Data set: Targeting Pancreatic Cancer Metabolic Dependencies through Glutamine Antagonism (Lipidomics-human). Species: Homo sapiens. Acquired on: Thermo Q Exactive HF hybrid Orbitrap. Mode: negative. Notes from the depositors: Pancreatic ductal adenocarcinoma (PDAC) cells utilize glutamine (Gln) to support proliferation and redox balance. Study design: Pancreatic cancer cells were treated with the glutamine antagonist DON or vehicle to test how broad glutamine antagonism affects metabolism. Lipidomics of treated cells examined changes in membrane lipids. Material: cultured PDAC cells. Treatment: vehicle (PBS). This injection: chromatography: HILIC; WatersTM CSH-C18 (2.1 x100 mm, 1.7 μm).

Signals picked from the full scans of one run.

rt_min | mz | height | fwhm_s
14.57 | 77.7579 | 1.9e4 | 14
14.59 | 77.7585 | 1.9e4 | 18
14.62 | 94.9960 | 5.8e4 | 6
14.62 | 90.9857 | 4.5e4 | 6
14.62 | 288.9488 | 3.6e4 | 17
14.62 | 210.9712 | 1.8e4 | 18
14.62 | 76.9809 | 1.8e4 | 8
14.64 | 164.9385 | 4.0e4 | 8
14.66 | 258.8811 | 3.0e4 | 72
14.66 | 115.0027 | 1.8e4 | 34
14.71 | 272.8823 | 1.0e5 | 22
14.71 | 94.9627 | 7.6e4 | 40
14.71 | 158.9333 | 3.3e4 | 47
14.71 | 121.5344 | 2.4e4 | 14
14.71 | 77.7796 | 2.1e4 | 10
14.73 | 79.9561 | 3.2e4 | 8
14.73 | 292.8566 | 2.1e4 | 56
14.76 | 270.9240 | 3.7e4 | 16
14.76 | 253.9134 | 2.3e4 | 15
14.76 | 77.7476 | 1.9e4 | 14
14.76 | 328.8231 | 1.9e4 | 7
14.76 | 356.8865 | 1.8e4 | 15
14.78 | 121.5148 | 3.5e4 | 8
14.78 | 121.5387 | 3.0e4 | 11
14.78 | 121.4719 | 2.1e4 | 8
14.78 | 100.9845 | 2.1e4 | 20
14.80 | 77.7585 | 4.6e4 | 12
14.80 | 77.7811 | 4.2e4 | 10
14.80 | 98.9366 | 4.2e4 | 10
14.80 | 226.8846 | 3.4e4 | 47
14.80 | 77.7919 | 2.8e4 | 11
14.80 | 174.8942 | 2.4e4 | 10
14.80 | 218.9432 | 2.1e4 | 12
14.80 | 121.5596 | 1.9e4 | 18
14.80 | 197.8849 | 1.8e4 | 12
14.83 | 336.8573 | 7.9e4 | 12
14.83 | 94.9632 | 7.0e4 | 15
14.83 | 121.5355 | 5.0e4 | 7
14.83 | 121.4902 | 3.4e4 | 7
14.83 | 99.9244 | 3.2e4 | 21
